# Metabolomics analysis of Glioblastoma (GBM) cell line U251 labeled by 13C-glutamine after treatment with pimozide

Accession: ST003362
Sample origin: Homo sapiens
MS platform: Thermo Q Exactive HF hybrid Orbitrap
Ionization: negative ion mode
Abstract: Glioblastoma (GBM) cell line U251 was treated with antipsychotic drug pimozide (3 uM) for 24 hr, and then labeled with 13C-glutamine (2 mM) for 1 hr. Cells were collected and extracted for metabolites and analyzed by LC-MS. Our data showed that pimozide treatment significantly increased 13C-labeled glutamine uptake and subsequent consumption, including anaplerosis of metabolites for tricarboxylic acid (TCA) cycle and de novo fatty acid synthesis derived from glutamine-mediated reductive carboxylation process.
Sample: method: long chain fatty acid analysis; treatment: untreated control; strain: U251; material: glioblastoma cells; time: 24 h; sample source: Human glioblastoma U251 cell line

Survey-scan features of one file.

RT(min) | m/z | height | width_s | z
9.45 | 557.331 | 1.6e5 | 2 | -
9.45 | 629.022 | 8.2e4 | 1 | -
9.46 | 254.582 | 2.4e5 | 68 | -
9.46 | 571.347 | 1.3e5 | 2 | -
9.46 | 556.326 | 5.1e5 | 3 | -
9.46 | 570.342 | 4.0e5 | 2 | -
9.46 | 229.181 | 1.8e5 | 3 | -
9.46 | 579.025 | 1.1e5 | 3 | -
9.46 | 510.752 | 1.0e5 | 1 | -
9.46 | 469.304 | 4.4e5 | 3 | 1
9.46 | 347.131 | 1.9e5 | 2 | -
9.46 | 264.837 | 1.6e5 | 3 | -
9.46 | 551.032 | 1.3e5 | 29 | -
9.46 | 619.021 | 1.2e5 | 5 | -
9.46 | 262.840 | 1.1e5 | 3 | -
9.46 | 266.834 | 1.0e5 | 3 | -
9.46 | 597.015 | 8.7e4 | 4 | -
9.47 | 309.153 | 4.4e5 | 6 | 1
9.47 | 611.112 | 3.4e5 | 4 | 1
9.47 | 250.166 | 1.5e5 | 11 | -
9.47 | 523.183 | 1.2e5 | 3 | -
9.47 | 583.038 | 1.2e5 | 10 | -
9.47 | 507.321 | 1.2e5 | 2 | -
9.47 | 372.160 | 8.7e4 | 2 | -
9.47 | 323.169 | 8.2e4 | 1 | -
9.47 | 572.997 | 7.8e4 | 1 | -
9.47 | 601.030 | 1.7e5 | 7 | -
9.47 | 450.263 | 1.5e5 | 2 | -
9.47 | 397.078 | 1.3e5 | 2 | -
9.47 | 553.009 | 9.2e4 | 1 | -
9.47 | 277.148 | 2.8e5 | 2 | -
9.47 | 555.007 | 1.6e5 | 2 | -
9.47 | 316.779 | 1.2e5 | 2 | -
9.48 | 227.165 | 3.2e5 | 4 | -
9.48 | 261.088 | 3.0e5 | 5 | 2
9.48 | 569.023 | 1.9e5 | 9 | -
9.48 | 257.088 | 1.7e5 | 3 | -
9.48 | 537.017 | 1.5e5 | 12 | -
9.48 | 587.013 | 1.5e5 | 5 | -
9.48 | 523.002 | 1.4e5 | 2 | -
9.48 | 405.066 | 1.2e5 | 2 | -
9.48 | 394.182 | 1.1e5 | 1 | -
9.48 | 563.310 | 2.2e5 | 1 | -
9.48 | 735.459 | 1.9e5 | 2 | -
9.49 | 207.103 | 2.5e5 | 6 | -
9.49 | 281.176 | 1.9e5 | 3 | -
9.49 | 356.281 | 1.5e5 | 15 | -
9.50 | 785.307 | 3.3e5 | 4 | -
9.50 | 799.323 | 1.9e5 | 2 | -
9.50 | 301.111 | 1.7e5 | 2 | -
9.50 | 464.998 | 2.2e5 | 1 | -
9.50 | 614.228 | 9.4e4 | 8 | -
9.50 | 556.285 | 8.9e4 | 2 | -
9.51 | 368.075 | 1.9e5 | 2 | -
9.51 | 334.139 | 2.2e5 | 18 | -
9.51 | 212.655 | 2.0e5 | 1 | -
9.51 | 427.095 | 8.0e4 | 4 | -
9.52 | 348.155 | 2.1e5 | 1 | -
9.52 | 269.150 | 2.1e5 | 3 | -
9.52 | 217.854 | 7.8e4 | 1 | -
9.52 | 223.134 | 2.0e5 | 3 | -
9.53 | 234.821 | 1.7e5 | 3 | -
9.53 | 552.331 | 4.9e5 | 3 | -
9.53 | 263.937 | 8.4e4 | 7 | -
9.54 | 538.314 | 4.9e5 | 3 | 1
9.54 | 222.114 | 3.2e5 | 4 | -
9.54 | 408.253 | 2.1e5 | 2 | -
9.54 | 363.078 | 5.0e5 | 10 | -
9.54 | 758.468 | 3.4e5 | 2 | 1
9.54 | 185.155 | 2.3e5 | 3 | -
9.54 | 285.170 | 1.5e5 | 3 | -
9.54 | 249.149 | 8.8e4 | 3 | -
9.54 | 212.657 | 1.9e5 | 1 | -
9.54 | 555.284 | 4.1e5 | 13 | 1
9.54 | 450.263 | 2.0e5 | 2 | -
9.54 | 441.110 | 2.0e5 | 4 | -
9.54 | 304.276 | 8.0e4 | 1 | -
9.55 | 363.122 | 1.8e5 | 1 | -
9.55 | 629.281 | 1.6e5 | 1 | -
9.55 | 253.083 | 2.1e5 | 6 | -
9.55 | 273.016 | 8.5e4 | 3 | -
9.56 | 298.174 | 1.6e5 | 3 | -
9.56 | 749.310 | 1.3e5 | 3 | -
9.57 | 359.167 | 1.3e5 | 5 | -
9.57 | 384.046 | 1.2e5 | 5 | -
9.58 | 494.252 | 2.4e5 | 4 | -
9.58 | 311.150 | 3.5e5 | 5 | -
9.58 | 535.304 | 1.5e5 | 7 | -
9.58 | 429.084 | 7.9e4 | 1 | -
9.59 | 212.656 | 1.5e5 | 1 | -
9.59 | 213.150 | 1.4e5 | 3 | -
9.59 | 653.211 | 1.6e5 | 2 | -
9.59 | 766.328 | 1.2e5 | 8 | -
9.59 | 569.273 | 3.5e5 | 3 | 1
9.59 | 299.223 | 2.7e5 | 3 | -
9.60 | 758.468 | 4.0e5 | 3 | 1
9.60 | 358.994 | 7.8e4 | 1 | -
9.61 | 355.022 | 1.1e5 | 4 | -
9.62 | 324.171 | 3.0e5 | 3 | -
9.62 | 374.147 | 1.4e5 | 4 | -
